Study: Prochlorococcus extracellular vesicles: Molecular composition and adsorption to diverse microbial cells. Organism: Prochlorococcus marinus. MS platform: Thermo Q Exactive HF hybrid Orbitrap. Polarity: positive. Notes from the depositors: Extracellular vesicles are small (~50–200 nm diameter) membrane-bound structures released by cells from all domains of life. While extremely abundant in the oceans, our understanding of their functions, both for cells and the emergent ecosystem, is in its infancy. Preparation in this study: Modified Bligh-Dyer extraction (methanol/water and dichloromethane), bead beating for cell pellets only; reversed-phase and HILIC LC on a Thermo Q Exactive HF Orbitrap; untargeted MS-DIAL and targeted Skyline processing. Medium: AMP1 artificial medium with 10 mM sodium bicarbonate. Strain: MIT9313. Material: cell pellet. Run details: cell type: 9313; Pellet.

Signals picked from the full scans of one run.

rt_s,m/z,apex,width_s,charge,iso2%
733,458.074,3.4e5,9,1,27
733,306.130,1.8e5,12,-,-
733,112.076,8.6e4,83,-,-
733,474.052,8.3e4,6,-,-
734,436.105,2.9e5,9,1,-
734,203.114,2.9e5,11,-,-
734,498.131,2.5e5,12,1,-
734,202.090,2.1e5,41,-,-
734,591.112,2.1e5,10,1,34
734,272.017,1.6e5,18,-,-
734,184.079,1.1e5,23,-,-
734,228.028,9.7e4,14,-,-
734,88.113,9.7e4,72,-,-
734,404.115,6.9e4,6,-,-
734,220.023,6.7e4,26,-,-
735,172.072,1.4e5,24,-,-
735,653.138,7.8e4,7,-,-
736,274.090,2.9e5,11,-,-
736,264.090,2.2e5,28,-,-
736,600.066,1.8e5,10,-,-
736,285.119,1.5e5,15,-,-
736,451.067,1.0e5,6,-,-
736,331.144,9.5e4,9,-,-
736,407.115,8.1e4,9,-,-
737,228.991,2.8e5,13,-,-
737,120.066,1.9e5,15,-,-
737,593.074,1.0e5,9,-,-
737,327.010,1.0e5,13,-,-
737,377.540,8.0e4,9,-,-
737,296.058,7.6e4,20,-,-
738,177.051,5.8e5,14,1,16
738,178.009,3.6e5,16,-,-
738,157.061,2.3e5,9,-,-
738,116.035,1.5e5,9,-,-
738,98.061,1.4e5,58,-,-
738,215.051,1.4e5,14,-,-
738,113.091,1.0e5,125,-,-
738,444.560,8.9e4,10,-,-
739,116.071,5.1e5,9,-,-
739,305.029,5.1e5,11,1,-
739,115.087,3.5e5,10,-,-
739,218.077,3.0e5,13,-,-
739,329.193,2.9e5,10,-,-
739,221.041,2.6e5,14,-,-
739,114.055,2.5e5,9,-,-
739,175.071,2.4e5,9,-,-
739,256.078,2.3e5,14,-,-
739,321.002,2.2e5,9,-,-
739,472.071,1.9e5,12,-,-
739,156.027,1.7e5,8,-,-
739,133.097,1.6e5,9,-,-
739,267.082,1.4e5,8,-,-
739,158.093,1.4e5,33,-,-
739,213.018,1.3e5,13,-,-
739,710.134,1.3e5,9,1,-
739,378.041,9.1e4,5,-,-
739,366.555,7.8e4,5,-,-
739,274.103,7.6e4,5,-,-
739,623.046,7.0e4,7,-,-
739,324.998,6.9e4,8,-,-
740,200.103,6.4e5,9,-,-
740,577.096,5.8e5,9,1,37
740,254.045,5.7e5,13,1,-
740,599.066,3.0e5,9,-,-
740,393.144,2.6e5,8,-,-
740,460.036,2.1e5,10,-,-
740,323.002,1.9e5,11,-,-
740,214.059,1.9e5,9,-,-
740,270.018,1.9e5,11,-,-
740,601.063,1.8e5,10,1,-
740,177.100,1.7e5,9,-,-
740,466.040,1.7e5,12,1,39
740,732.104,1.6e5,9,1,59
740,307.096,1.6e5,9,-,-
740,130.098,1.5e5,71,-,-
740,196.017,1.4e5,56,-,-
740,300.036,1.2e5,9,-,-
740,621.047,1.0e5,11,-,-
740,261.108,1.0e5,9,-,-
740,615.043,9.3e4,10,-,-
740,627.077,8.2e4,9,-,-
740,160.074,8.2e4,8,-,-
740,387.191,7.6e4,8,-,-
740,754.077,7.3e4,8,-,-
740,302.110,6.9e4,9,-,-
741,331.110,2.6e5,9,-,-
741,141.066,2.0e5,63,-,-
741,239.099,1.8e5,10,-,-
741,343.011,1.0e5,18,-,-
741,486.117,8.6e4,8,-,-
741,297.120,8.4e4,9,-,-
741,260.049,7.1e4,16,-,-
741,522.563,7.0e4,8,-,-
741,414.048,6.6e4,12,-,-
742,271.104,1.6e5,9,-,-
743,665.101,3.8e5,9,1,-
743,301.187,3.5e5,14,1,-
743,235.092,3.0e5,13,-,-
743,352.048,1.7e5,15,-,-
743,454.134,1.7e5,9,-,-
743,280.126,1.2e5,9,-,-
743,418.111,1.1e5,9,-,-
743,353.092,8.8e4,8,-,-
743,384.038,8.8e4,19,-,-
743,333.016,8.5e4,15,-,-
743,370.059,8.2e4,15,-,-
743,353.049,7.4e4,9,-,-
744,219.023,4.5e5,20,-,-
744,278.047,2.8e5,19,1,26
744,256.058,1.4e5,9,-,-
744,322.037,1.4e5,17,-,-
744,149.071,9.3e4,195,-,-
744,294.025,7.1e4,17,-,-
745,193.063,1.1e5,114,-,-
745,108.058,9.7e4,20,-,-
746,277.013,1.8e5,8,1,-
746,247.083,1.5e5,42,-,-
746,217.989,1.1e5,7,-,-
747,429.106,2.1e5,9,1,-
747,336.038,8.9e4,8,-,-
748,100.076,2.7e5,654,-,-
748,835.237,7.4e4,9,-,-
749,857.209,9.7e4,10,1,-
749,248.075,7.6e4,29,-,-
749,236.073,7.5e4,17,-,-
749,123.092,7.2e4,133,-,-
750,250.129,5.0e5,8,1,-
750,246.029,4.0e5,11,-,-
750,567.137,2.2e5,9,1,-
750,456.161,1.9e5,9,2,-
750,227.081,1.9e5,10,-,-
750,284.072,1.5e5,8,-,-
750,429.607,1.4e5,9,-,-
750,779.706,9.3e4,7,2,-
750,277.053,8.4e4,8,-,-
751,702.701,2.7e5,9,1,-
751,238.092,1.1e5,11,-,-
751,710.187,7.6e4,7,-,-
751,173.031,7.0e4,12,-,-
752,691.214,4.5e5,8,2,-
752,205.082,2.5e5,12,-,-
752,254.150,1.7e5,8,-,-
752,436.114,1.3e5,10,2,-
752,718.177,1.2e5,10,-,-
752,164.093,1.1e5,48,-,-
752,130.061,1.0e5,105,-,-
752,304.443,8.6e4,6,-,-
752,161.092,8.5e4,10,-,-
752,108.081,7.5e4,164,-,-
752,136.076,7.4e4,39,-,-
753,87.092,5.8e5,6,-,-
753,351.603,5.1e5,9,2,-
753,375.188,4.8e5,10,1,-
753,126.103,3.9e5,33,-,-
753,117.066,3.1e5,118,-,-
753,202.180,2.8e5,6,-,-
753,114.103,2.1e5,127,-,-
753,157.109,1.4e5,85,-,-
753,113.108,1.3e5,5,-,-
753,713.190,1.2e5,10,2,-
753,359.591,1.0e5,10,-,-
753,569.186,9.1e4,9,-,-
753,169.109,8.2e4,22,-,-
753,392.106,7.3e4,6,-,-
753,187.108,7.3e4,12,-,-
753,379.159,7.2e4,8,-,-
753,158.129,7.0e4,12,-,-
753,743.180,6.9e4,7,1,-
753,153.113,6.7e4,89,-,-
755,724.180,2.0e5,11,1,-
755,194.059,1.6e5,113,-,-
755,251.051,9.4e4,12,-,-
755,192.087,7.8e4,11,-,-
756,498.124,2.8e5,9,-,-
756,139.061,1.7e5,13,-,-
756,742.178,1.2e5,10,-,-
756,218.150,7.6e4,11,-,-
757,336.070,4.7e5,9,-,-
757,287.171,3.5e5,11,-,-
757,329.182,2.9e5,15,-,-
757,168.113,2.6e5,45,-,-
757,269.161,2.3e5,15,-,-
757,257.148,1.4e5,16,-,-
757,339.167,1.2e5,15,-,-
757,208.039,1.2e5,106,-,-
757,257.161,1.2e5,11,-,-
757,169.046,8.9e4,101,-,-
757,302.064,8.6e4,9,-,-
757,180.113,8.0e4,65,-,-
757,299.171,7.9e4,23,-,-
757,241.166,7.1e4,21,-,-
757,345.177,7.1e4,5,-,-
758,276.119,8.3e5,9,1,-
758,186.124,5.4e5,19,1,-
758,184.108,1.7e5,38,-,-
758,239.150,7.1e4,46,-,-
759,296.030,1.6e5,10,-,-
760,478.143,2.6e5,10,1,-
760,306.130,2.2e5,10,-,-
761,153.033,1.8e5,123,-,-
761,156.113,7.1e4,63,-,-
762,138.055,1.3e5,15,-,-
763,608.089,6.8e5,10,1,-
763,191.066,2.0e5,10,-,-
763,625.116,1.8e5,10,-,-
763,204.087,2.6e5,12,-,-
763,630.057,1.6e5,10,1,-
763,233.038,1.4e5,32,-,-
763,311.171,1.3e5,17,-,-
764,283.176,1.5e5,38,-,-
764,292.063,8.8e4,46,-,-
764,144.066,8.2e4,58,-,-
765,186.076,1.2e5,14,-,-
766,180.087,6.1e5,11,-,-
766,388.039,3.6e5,12,1,-
766,410.021,8.7e4,9,-,-
767,325.043,6.0e5,10,1,-
767,319.138,1.7e5,19,-,-
768,315.059,1.0e5,10,-,-
768,391.128,6.7e4,15,-,-
769,462.141,2.4e5,12,-,-
770,457.169,7.7e4,16,-,-
771,198.010,2.1e5,7,-,-
771,141.007,1.6e5,4,-,-
771,209.052,1.3e5,92,-,-
771,291.029,9.6e4,28,-,-
771,202.040,7.5e4,19,-,-
772,235.092,2.2e5,9,-,-
772,292.114,7.9e4,9,-,-
773,87.092,3.4e5,6,-,-
773,166.082,1.1e5,106,-,-
773,463.143,6.8e4,13,-,-
774,391.094,8.0e4,55,-,-
774,345.117,6.9e4,9,-,-
775,250.094,4.5e5,16,1,-
775,320.121,4.5e5,16,1,-
775,221.077,1.3e5,15,-,-
775,314.092,1.0e5,17,-,-
776,417.160,1.5e5,9,-,-
776,116.107,1.3e5,617,-,-
777,255.107,1.1e5,9,-,-
777,273.148,1.0e5,11,-,-
777,127.098,7.2e4,113,-,-
778,434.187,8.4e5,10,1,-
778,650.230,5.6e5,9,1,-
778,455.117,3.7e5,9,1,-
778,166.097,2.7e5,100,-,-
779,478.213,2.1e5,9,1,-
779,302.065,1.8e5,9,-,-
779,585.103,8.4e4,9,-,-
779,194.104,7.4e4,41,-,-
780,755.647,1.4e5,6,2,-
780,181.048,9.9e4,106,-,-
780,567.107,9.6e4,10,-,-
780,515.082,6.9e4,7,2,-
780,526.078,6.7e4,9,-,-
781,650.069,3.0e5,11,1,39
781,520.075,2.4e5,9,-,-
781,194.085,2.0e5,13,-,-
781,544.091,1.5e5,11,1,-
781,504.599,1.1e5,9,-,-
781,393.143,1.0e5,9,-,-
781,607.086,9.9e4,13,-,-
781,304.176,8.0e4,44,-,-
782,182.077,7.9e5,111,-,-
782,244.081,3.4e5,11,-,-
782,250.051,2.0e5,14,-,-
782,325.099,9.5e4,9,-,-
782,210.077,9.4e4,4,-,-
782,526.093,8.7e4,10,-,-
782,566.073,7.7e4,9,-,-
782,157.028,7.7e4,100,-,-
783,165.064,2.1e5,112,-,-
783,184.075,1.3e5,97,-,-
784,179.054,4.6e5,130,-,-
784,374.085,7.1e4,28,-,-
784,165.077,6.9e4,13,-,-
785,260.055,1.8e5,15,-,-
785,151.087,9.0e4,128,-,-
786,480.113,2.9e5,9,1,-
786,220.083,2.4e5,10,-,-
786,186.160,7.5e4,32,-,-
787,336.048,3.7e5,18,1,-
787,502.080,2.3e5,9,1,-
787,262.151,9.7e4,12,-,-
787,249.064,9.3e4,27,-,-
788,319.125,1.4e5,10,-,-
788,291.029,7.9e4,27,-,-
789,347.145,1.2e5,10,-,-
789,248.088,8.6e4,18,-,-
790,97.992,2.2e5,112,-,-
791,205.082,1.7e5,12,-,-
793,374.102,2.8e5,10,1,-
793,125.045,7.7e4,110,-,-
794,349.055,9.9e4,13,-,-
795,183.071,2.9e5,13,-,-
795,227.018,1.3e5,84,-,-
795,142.119,7.5e4,12,-,-
796,210.097,2.0e5,10,-,-
796,183.065,8.4e4,10,-,-
796,680.111,6.8e4,11,-,-
797,140.045,1.5e5,15,-,-
797,276.108,8.3e4,14,-,-
797,204.049,8.3e4,17,-,-
797,113.035,7.7e4,30,-,-
798,324.059,5.7e5,11,1,-
798,200.078,3.5e5,12,-,-
798,154.072,2.2e5,19,-,-
798,314.002,1.2e5,82,-,-
798,222.058,8.3e4,77,-,-
799,200.042,3.1e5,92,-,-
799,263.074,2.5e5,12,1,-
799,269.011,2.3e5,89,-,-
799,314.997,1.3e5,81,-,-
799,387.055,1.0e5,11,-,-
800,143.048,2.2e5,112,-,-
800,304.162,1.8e5,10,-,-
800,352.980,6.9e4,49,-,-
802,239.021,6.2e5,53,-,-
802,313.000,4.4e5,81,-,-
802,226.021,1.1e5,57,-,-
802,186.944,9.6e4,52,-,-
802,210.072,9.3e4,36,-,-
802,237.001,9.9e4,52,-,-
802,140.004,7.8e4,88,-,-
803,124.044,4.1e5,122,-,-
803,223.021,1.6e5,50,-,-
803,242.020,7.7e4,78,-,-
804,189.135,1.3e5,37,-,-
804,199.006,1.1e5,80,-,-
805,225.021,4.5e5,90,-,-
805,240.022,2.5e5,51,-,-
805,186.099,2.2e5,33,-,-
805,528.354,6.9e4,95,-,-
805,155.982,6.7e4,80,-,-
807,197.008,6.9e5,83,-,-
807,163.033,3.7e5,88,1,-
807,82.014,2.9e5,124,-,-
807,219.989,2.9e5,49,1,-
807,167.068,2.7e5,114,-,-
807,191.066,2.5e5,14,-,-
807,239.985,2.3e5,49,-,-
807,437.997,1.0e5,54,-,-
807,267.976,8.9e4,52,-,-
807,143.067,7.8e4,81,-,-
808,122.007,3.5e5,85,-,-
808,142.119,7.8e4,16,-,-
809,238.988,2.0e5,49,-,-
809,231.983,1.9e5,52,-,-
809,142.052,1.8e5,97,-,-
809,236.953,1.6e5,48,-,-
809,253.965,1.4e5,49,-,-
809,223.987,1.1e5,51,-,-
809,303.959,9.5e4,39,-,-
809,161.999,9.3e4,51,-,-
809,275.091,8.1e4,86,-,-
810,221.023,5.3e5,50,1,-
810,183.029,5.2e5,85,-,-
810,201.039,3.6e5,90,-,-
810,584.089,1.8e5,10,1,-
810,405.010,1.4e5,14,-,-
810,282.014,1.3e5,8,-,-
810,201.062,1.2e5,34,-,-
810,422.036,9.7e4,15,-,-
810,396.970,7.6e4,49,-,-
810,142.054,7.2e4,93,-,-
810,181.052,6.8e4,112,-,-
812,221.987,8.1e4,46,-,-
812,394.007,7.4e4,47,-,-
813,237.987,5.4e5,49,-,-
813,241.019,2.6e5,51,-,-
813,276.155,1.4e5,12,-,-
813,189.062,8.3e4,111,-,-
813,112.062,7.9e4,31,-,-
813,271.008,7.6e4,78,-,-
813,283.019,6.6e4,16,-,-
814,318.112,1.3e5,34,-,-
815,365.060,1.3e5,14,-,-
815,120.973,1.3e5,50,-,-
815,324.033,1.0e5,14,-,-
816,195.974,9.3e4,49,-,-
816,454.961,7.4e4,48,-,-
816,270.012,7.1e4,78,-,-
817,166.046,1.7e5,101,-,-
819,193.057,1.3e5,102,-,-
819,167.013,1.2e5,115,-,-
820,119.082,6.8e5,29,-,-
821,160.035,2.0e5,11,-,-
821,142.025,9.1e4,11,-,-
821,238.951,6.8e4,46,-,-
822,138.027,1.1e5,118,-,-
823,219.005,9.0e4,17,-,-
824,500.139,3.5e5,9,1,-
824,157.170,2.9e5,38,-,-
825,150.051,8.6e4,111,-,-
825,273.037,8.2e4,19,-,-
825,140.021,1.1e5,114,-,-
825,164.093,7.9e4,12,-,-
826,128.954,2.4e5,87,-,-
826,183.073,7.7e4,31,-,-
